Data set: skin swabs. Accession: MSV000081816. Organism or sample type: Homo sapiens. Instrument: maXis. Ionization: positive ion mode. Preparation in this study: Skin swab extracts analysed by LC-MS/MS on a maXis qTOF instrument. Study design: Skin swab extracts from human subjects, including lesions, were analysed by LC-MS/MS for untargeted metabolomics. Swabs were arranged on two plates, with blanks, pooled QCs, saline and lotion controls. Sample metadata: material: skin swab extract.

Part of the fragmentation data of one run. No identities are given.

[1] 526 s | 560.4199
115.1125:100 158.1197:46 171.1330:25 173.1467:46 175.1369:67 178.9660:32 206.1142:26 209.1891:34 219.1580:33 228.1148:28 233.1754:34 264.0902:38 281.1386:29 291.2144:70 325.3212:33 331.2474:39 353.0273:35 391.0365:26 541.3370:27 557.3376:35 557.3752:32 557.4480:45

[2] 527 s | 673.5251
89.0662:3 133.0837:2 196.8680:2 228.1213:5 255.1177:2 297.3375:2 349.2636:3 403.2329:4 417.2118:3 463.2990:3 531.3678:3 547.3237:3 555.3480:3 559.4988:4 563.3738:3 589.4512:3 591.3812:2 627.0105:2 653.7643:2 671.4351:4 671.9335:2 673.5225:100

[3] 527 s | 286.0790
80.9510:9 137.1274:6 154.1193:7 198.9914:7 217.8816:5 228.1188:100 229.1084:5 230.1193:7 251.0948:5 257.2493:4 258.0451:7 263.8926:6 284.1687:6 284.3345:22

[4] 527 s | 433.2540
107.9704:7 178.9962:6 228.1209:100 229.1236:7 230.1240:3 237.0294:6 269.1517:6 356.2986:5 431.4091:4

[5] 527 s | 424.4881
152.1542:2 168.1426:9 185.0724:2 228.1214:39 228.2664:6 291.3517:2 298.3395:3 369.1515:8 422.4716:7 424.4820:100

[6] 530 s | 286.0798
82.9594:5 210.0891:6 228.1215:100 229.1187:5 230.1281:6 243.8825:6 261.8909:5 284.2943:10 284.3274:24

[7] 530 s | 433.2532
178.9986:11 179.9937:9 194.9887:7 206.0047:6 210.9823:13 211.9918:6 228.1186:100 229.1251:9 230.1226:5 247.9215:6 250.0781:10 344.3043:4

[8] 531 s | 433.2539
164.9848:7 179.0018:13 180.9986:7 182.9920:6 210.9838:5 228.1202:100 229.1203:22 230.1254:7 247.2413:6 257.9727:6 268.0907:8 275.0020:6 280.1660:7

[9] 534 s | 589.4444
99.0779:14 101.0970:15 115.0763:10 115.1108:100 116.1152:14 117.0898:71 137.1032:13 173.1128:15 173.1505:79 175.1313:69 212.9952:10 219.0159:10 228.1187:23 231.1926:21 233.1704:21 234.1786:13 270.0834:13 291.2173:14 309.1000:10 349.2562:15 465.3459:16 587.5491:46

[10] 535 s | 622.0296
128.9612:6 221.9270:8 227.9616:6 267.9421:9 270.9121:10 287.1422:6 287.9377:6 291.2210:8 315.1407:7 351.9627:12 356.2131:7 371.2279:6 387.2720:6 413.9774:7 455.2547:7 477.9073:10 541.0057:12 552.5152:6 558.0165:6 619.4131:18 620.4041:12 622.0252:100

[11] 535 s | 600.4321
115.1124:42 117.0897:32 118.0944:15 156.1374:15 167.1056:11 173.1531:100 214.1535:23 228.1182:42 231.1914:12 232.1958:9 233.1747:9 243.1676:9 250.1977:10 272.1954:10 289.2407:16 301.2148:10 307.2566:17 313.1981:13 370.2617:12 387.2628:9 389.2461:10 407.2996:10

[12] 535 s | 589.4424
115.1107:54 116.1196:13 117.0919:100 153.1310:22 158.1196:17 173.1246:22 173.1519:44 174.1550:18 175.1283:67 206.1433:18 228.1161:13 229.1183:25 233.1764:32 234.1775:20 291.2110:11 407.2851:12 419.1582:15 461.2699:12 476.0062:16 530.7723:21 542.9050:11 587.5544:39

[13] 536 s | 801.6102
115.0814:35 117.0945:35 164.1475:26 173.1519:60 193.1321:26 215.1430:32 228.1179:39 233.1532:26 261.2177:100 262.2191:34 289.2382:40 298.3460:26 303.2714:32 319.2662:54 320.2581:26 349.2469:50 405.3166:25 434.2581:26 611.4427:26 633.4056:28 725.5018:25 801.6006:73

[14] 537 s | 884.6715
227.1993:100 228.1126:3 228.2017:17 271.2245:4 880.5770:4 881.6229:19 881.7047:4 882.6284:7 884.6609:37

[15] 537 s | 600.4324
101.0960:13 117.0863:22 157.1250:14 163.1287:12 173.1531:48 185.1353:18 214.1485:14 228.1185:100 229.1227:25 241.2692:15 255.2697:16 291.2247:19 301.2163:27 347.2753:19 370.2628:16 371.2285:14 387.2725:22 395.2375:13 433.2587:12 505.2835:13 554.4302:13 596.9141:18

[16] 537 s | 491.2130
80.9492:12 98.9826:13 146.0305:18 177.1148:11 219.1593:15 228.1196:84 229.1212:20 251.0502:14 268.2932:17 269.1422:16 286.0781:100 287.0841:29 288.0791:11 313.1551:12 318.7684:8 321.2260:8 327.2417:11 349.2194:8 377.9938:11 410.2720:9 433.3568:12 488.5218:9

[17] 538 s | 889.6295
175.1364:3 207.1419:3 227.1958:8 228.1967:3 247.1351:3 361.0101:2 371.1606:3 389.1450:3 420.3326:2 456.8864:3 489.2861:3 504.3112:2 599.4266:3 816.5829:3 856.9327:4 870.5845:4 886.2674:3 886.6930:3 886.9705:2 887.1508:3 887.6905:4 889.6199:100

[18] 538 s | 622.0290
115.1110:6 160.1024:8 228.1198:5 229.9126:5 289.1954:5 298.0219:5 312.0035:6 313.9247:5 383.3365:7 393.9620:7 413.9785:6 476.0009:5 477.0038:5 518.0055:6 540.0058:10 558.0155:12 559.5159:9 618.4379:9 619.4453:5 620.2740:6 620.4033:13 622.0287:100

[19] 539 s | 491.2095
169.0555:6 216.8752:8 223.8895:11 228.1212:100 229.1293:10 239.0111:5 242.2875:7 254.0778:10 272.8008:6 286.0758:29 287.0804:6 288.0898:14 322.9267:5 335.1254:4 361.7979:12 365.3527:9 465.7860:6 471.7930:7 488.3558:8 488.4879:6 489.3259:7 489.3892:7

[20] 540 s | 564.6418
175.1279:9 228.1207:21 242.1049:9 281.2864:8 282.2823:18 283.2834:10 298.3503:18 299.3086:10 300.3109:7 310.3166:35 311.3102:8 312.3654:7 313.3128:17 314.3217:7 318.1527:9 361.0923:9 375.1560:7 452.1787:7 464.0162:7 545.4825:9 550.9732:8 564.6431:100

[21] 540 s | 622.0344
115.1098:6 117.0938:13 173.1573:5 218.0804:5 225.9780:7 228.1233:27 311.9993:5 321.2742:8 350.9841:6 352.3878:6 373.9695:6 414.2521:5 430.0933:6 454.1518:5 477.9865:17 511.3991:5 540.0095:15 605.8867:7 618.4158:6 619.4039:8 619.5085:6 622.0288:100

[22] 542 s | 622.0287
115.1114:9 117.0926:12 173.1517:9 182.9688:10 203.0881:7 233.1743:14 234.1774:7 254.8328:9 291.2180:16 309.0563:8 392.9539:13 400.3066:8 413.9693:11 435.2540:8 477.9784:14 540.0039:11 541.0225:8 558.0241:8 618.4276:9 618.9313:16 619.9164:9 622.0299:100

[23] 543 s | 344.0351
228.1186:100 229.1220:11 284.2554:8 286.9845:15

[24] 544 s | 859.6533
127.1440:37 193.1203:21 204.1475:17 227.1917:22 228.1141:19 261.2195:93 262.2229:31 309.2008:28 309.2634:23 319.2570:100 320.2679:22 332.9743:24 335.2049:21 435.3430:17 493.3862:29 494.3778:23 554.3653:21 657.4803:19 784.5192:18 831.5508:19 841.2485:17 856.6605:42

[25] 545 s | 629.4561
101.0970:19 115.1107:76 116.1124:8 117.0936:21 173.1526:100 174.1348:10 175.1381:15 214.1560:30 228.1266:9 231.1954:37 233.1721:26 244.1665:8 255.1661:8 289.2355:12 311.2208:16 330.2309:9 371.2319:13 387.2790:14 487.3122:10 502.3499:8 545.3462:14 627.4750:22

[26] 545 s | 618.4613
101.0782:15 115.1106:46 116.1104:12 117.0925:73 133.0896:15 173.1546:100 175.1301:23 198.8641:16 208.9751:12 231.1941:12 233.1761:76 234.1772:22 247.9318:20 291.2120:38 309.2043:12 312.0199:17 317.9071:16 349.2462:24 415.9794:18 460.3611:14 560.5745:13 616.4415:18

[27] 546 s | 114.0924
113.0788:25 113.0939:17 114.0905:100

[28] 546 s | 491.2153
180.0051:22 228.1207:96 229.1223:39 269.9966:15 285.8822:10 286.0359:8 286.0799:100 287.0771:32 288.0760:41 318.7908:9 322.9407:13 341.2656:10 346.3908:4 423.1784:8 451.7779:14 489.3117:28

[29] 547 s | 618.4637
115.0734:15 115.1122:59 117.0898:100 127.1475:14 158.1161:14 173.1532:44 175.1348:67 176.1335:33 203.1666:24 217.1766:13 231.1584:17 232.9220:16 233.1756:30 289.1985:14 291.1639:19 291.2148:11 475.9896:15 502.9874:11 536.9343:14 540.0103:12 559.5220:17 616.1466:10

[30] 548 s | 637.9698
80.9460:77 115.1093:36 118.0902:34 169.1883:25 173.1537:90 214.1555:43 228.1223:56 229.1248:27 238.0947:34 267.2363:25 371.2194:31 371.2841:26 429.2734:33 445.3060:25 482.3597:27 577.4361:100 578.4390:72 579.4656:46 635.3900:74 636.1304:34 636.4151:28 637.9623:69

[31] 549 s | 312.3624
97.1029:3 222.1826:2 226.1107:3 228.1193:11 254.8192:3 293.2162:2 310.2361:4 310.3455:2 312.3617:100

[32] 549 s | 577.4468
100.0816:7 117.0575:10 117.0891:6 121.0993:7 147.0989:10 171.1384:5 224.9855:5 228.1227:11 231.1560:5 257.2190:5 283.2793:5 295.2703:5 355.2835:8 375.2504:5 412.3602:4 485.3555:6 521.4861:7 574.4308:6 574.9042:5 575.4005:9 575.5619:4 577.4438:100

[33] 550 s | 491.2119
206.1377:13 228.1182:100 229.1310:14 267.2636:6 276.1981:7 286.0498:3 286.0807:99 288.0739:18 301.0567:7 317.2246:6 363.7889:6 424.7712:4 451.2752:6 488.3550:12

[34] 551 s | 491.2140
140.0700:14 228.1195:100 229.1193:15 245.8442:12 266.9988:5 269.1570:13 271.7996:9 283.0574:12 283.9387:9 286.0809:75 287.0826:19 288.0700:16 308.2043:10 321.2378:10 373.8335:7 399.9489:14 429.3258:9 443.1829:10 448.9130:13 469.7993:6 489.4153:8 489.5273:12

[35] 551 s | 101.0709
100.1295:18 101.0706:100

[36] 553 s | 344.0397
228.1202:100 228.2367:11 229.1168:35 279.2659:8 302.0298:7 303.2382:10 328.2118:10 342.2632:11

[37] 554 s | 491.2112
194.1359:15 199.0941:9 228.1182:100 274.0235:14 286.0761:65 287.0931:6 288.0764:23 307.2240:8 321.2334:8 342.1544:6 384.8130:7 398.9277:5 464.9564:7 475.3855:9 489.4344:6

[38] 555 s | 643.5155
173.1551:4 175.1293:4 178.9971:2 205.1488:3 227.1069:2 228.1190:2 231.1976:3 233.1723:4 264.1546:3 275.1875:3 291.2179:3 377.2171:2 465.3404:3 510.3649:2 587.5408:4 609.0273:3 640.4398:3 640.9362:7 641.4167:5 641.4839:2 641.6035:2 643.5073:100

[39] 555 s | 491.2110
156.1394:12 197.1286:9 206.1400:13 210.1161:13 210.1323:11 212.1482:12 228.1193:76 228.1659:11 229.1156:11 231.8911:10 271.9685:9 286.0761:100 287.0812:15 288.0082:11 288.0873:10 358.9636:10 361.9222:40 406.9456:13 414.3131:9 447.3506:13 474.0645:11 475.3855:15

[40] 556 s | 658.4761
81.0315:32 115.1119:51 117.0896:49 173.1511:100 174.1562:9 214.1530:9 228.1175:40 231.1969:34 233.2953:10 272.2011:13 272.7018:10 281.1967:9 289.2311:11 309.2221:9 347.2747:12 369.2604:9 407.2930:9 429.2858:9 430.2717:12 488.3312:11 655.4288:11 655.4868:14

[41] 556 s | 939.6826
407.9924:2 525.5869:3 528.7685:3 531.0944:2 535.2417:3 604.5410:3 615.5710:3 647.9573:3 660.4741:2 669.4650:3 677.4576:3 721.4567:2 734.0919:3 748.4963:3 878.6269:2 891.3267:3 899.3636:4 919.9703:4 935.6425:4 935.6989:3 937.6336:2 939.6758:100

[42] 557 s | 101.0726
100.1211:17 101.0710:100 101.1372:12 101.5120:5 101.5396:9

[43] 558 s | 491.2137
203.0601:6 228.1209:100 230.1319:10 240.2710:8 284.0542:10 286.0793:45 286.1832:6 287.0901:6 287.1592:6 287.7930:4 288.0797:17 288.8089:7 399.2021:3 402.9402:6 489.4084:6

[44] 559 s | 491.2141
80.9707:12 228.1174:100 229.1172:11 256.7667:3 256.8055:12 277.0352:5 286.0799:57 286.2843:5 287.1064:20 324.9359:9 325.9548:14 357.0049:10 361.0398:12 374.1919:9 384.7491:8 398.8719:7 399.8829:9 448.3563:8 465.7253:12 489.2960:11 489.3415:8

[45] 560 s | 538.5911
106.9656:3 138.1012:2 228.1207:5 281.2993:3 282.2771:6 283.2817:3 284.2973:2 284.3344:3 296.3246:2 299.3197:4 355.0694:2 410.7804:3 411.7850:2 453.7982:3 478.3095:2 490.4458:2 496.9413:3 500.3900:2 533.3085:2 536.6052:20 536.6959:2 538.5900:100

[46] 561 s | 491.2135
225.1279:5 228.1205:100 228.2791:3 229.1200:6 235.0586:10 241.0386:7 284.1030:16 286.0802:79 287.1411:11 288.0783:25 289.0749:15 380.7949:13 424.4207:5 435.3199:12

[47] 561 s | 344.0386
224.2001:9 228.1208:100 229.1188:15 240.2401:10 243.0940:13 342.2701:10

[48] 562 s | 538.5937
98.9863:5 129.1248:4 228.0997:3 228.1218:4 229.1237:3 230.1214:4 270.3092:4 281.2930:4 282.2766:13 283.2849:4 286.9211:4 287.3065:3 288.0707:4 288.3291:3 325.0940:4 357.8009:3 421.2246:3 438.8160:3 453.8116:4 536.3210:4 536.6115:31 538.5922:100

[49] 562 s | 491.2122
124.0891:14 158.1482:18 228.1191:72 231.2602:5 284.9660:10 286.0803:100 287.0848:14 288.0756:65 377.0822:4 430.9027:7 488.3709:6 489.2150:12

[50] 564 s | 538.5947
217.1270:3 223.0665:2 228.1733:3 255.2460:3 255.2740:3 270.3040:4 281.2939:3 282.2758:14 283.2774:2 286.2990:3 298.3430:4 321.1534:3 333.2008:4 333.2408:3 345.1436:3 421.9463:4 500.0051:3 535.5038:3 536.5778:41 536.6125:31 536.6797:3 538.5897:100

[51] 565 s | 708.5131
131.1100:9 221.1287:8 251.0484:9 313.1999:10 328.0653:8 383.1406:25 439.2030:31 440.2082:14 495.2627:78 497.2678:8 551.3231:35 552.3239:21 587.1773:8 607.3857:74 608.3887:32 663.4525:49 664.4503:41 687.1173:10 705.4897:18 706.3981:8 706.4752:12 708.5111:100

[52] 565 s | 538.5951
109.1015:4 137.0101:3 162.0560:3 228.1307:4 269.1507:3 270.3196:3 273.7910:4 281.2967:7 282.2791:5 283.2948:5 298.3494:5 299.2952:5 299.3546:5 318.7928:4 376.0950:4 421.0040:3 453.7843:3 499.2664:3 535.5621:3 536.5811:25 536.6069:27 538.5895:100

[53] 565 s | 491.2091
228.1186:100 228.8696:6 229.1226:19 286.0774:64 288.0779:26 317.0724:7 322.0135:4 375.2567:7 379.2634:7 396.3878:8 411.1335:4

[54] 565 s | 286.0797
82.9450:12 98.1024:6 216.8880:6 227.9565:13 228.1210:100 228.1543:8 229.1244:13 284.3305:16

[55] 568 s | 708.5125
173.1512:14 246.1938:17 327.0851:50 383.1375:59 384.1364:35 439.1994:67 440.1983:17 495.2619:85 496.2633:19 551.3186:60 552.3405:47 589.4682:14 607.3856:47 608.3948:32 663.4516:59 664.4460:33 665.4439:15 669.4623:26 705.6949:16 706.4942:26 706.7960:17 708.5136:100

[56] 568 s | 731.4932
159.1153:17 166.0796:14 226.1698:15 228.1228:17 293.2681:14 331.2171:17 391.8566:13 395.1127:13 439.1920:14 551.3483:13 552.3242:14 557.4136:17 644.5237:17 646.9138:17 686.4288:31 687.4404:100 687.6782:18 698.4852:31 727.4751:13 728.4764:19 729.5357:26 731.4910:71

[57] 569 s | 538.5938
149.0958:2 190.0536:2 225.1837:4 229.1184:2 254.2440:3 273.7931:3 281.2945:5 282.2799:13 283.2770:3 284.3266:2 286.1115:3 286.3094:4 296.3310:5 298.3405:3 299.3062:3 471.8058:3 489.7911:3 498.9776:5 515.9893:3 536.5281:3 536.6075:33 538.5920:100

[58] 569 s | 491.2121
111.0622:8 126.0255:7 228.0883:7 228.1183:100 228.1508:11 229.1239:27 229.1467:13 229.1982:8 286.0782:48 286.1210:9 288.0811:11 342.2715:10 390.2728:7 453.4287:9 459.2669:4 488.5073:5

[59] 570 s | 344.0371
210.1076:12 227.9809:14 228.1194:100 265.0556:9 288.1263:8 342.1326:12 342.2964:13

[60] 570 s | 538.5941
101.0730:6 139.1411:4 165.1069:4 174.0234:3 216.0554:4 228.1333:5 254.8202:4 274.8004:4 282.2519:4 282.2837:7 284.3296:3 298.3435:9 299.3070:4 314.3289:3 320.8115:4 379.9746:4 421.2342:3 471.7939:10 478.3085:4 536.1306:3 536.6089:26 538.5869:100

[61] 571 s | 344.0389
140.0539:7 228.1201:100 228.1951:5 229.1206:12 230.1209:7 260.0994:8 264.0571:8 280.9582:8 342.2715:11

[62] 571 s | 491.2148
98.0732:6 228.1176:100 229.1204:11 230.1292:4 239.2417:6 256.8129:6 286.0769:40 288.0757:23 316.9355:6 375.0957:5 389.1273:5 407.0897:5 444.2399:5 474.0968:4 477.3022:3 488.2830:5 488.7996:5 489.4265:3

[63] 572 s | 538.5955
156.1785:4 207.0290:3 224.1295:4 228.1186:6 268.3039:3 274.7989:4 280.0390:3 282.2791:15 283.2752:3 286.3394:3 298.3574:4 320.7903:3 363.7782:3 363.8117:4 381.8013:3 398.9402:3 475.4240:4 477.4155:3 495.3123:5 535.5078:3 536.6107:28 538.5906:100
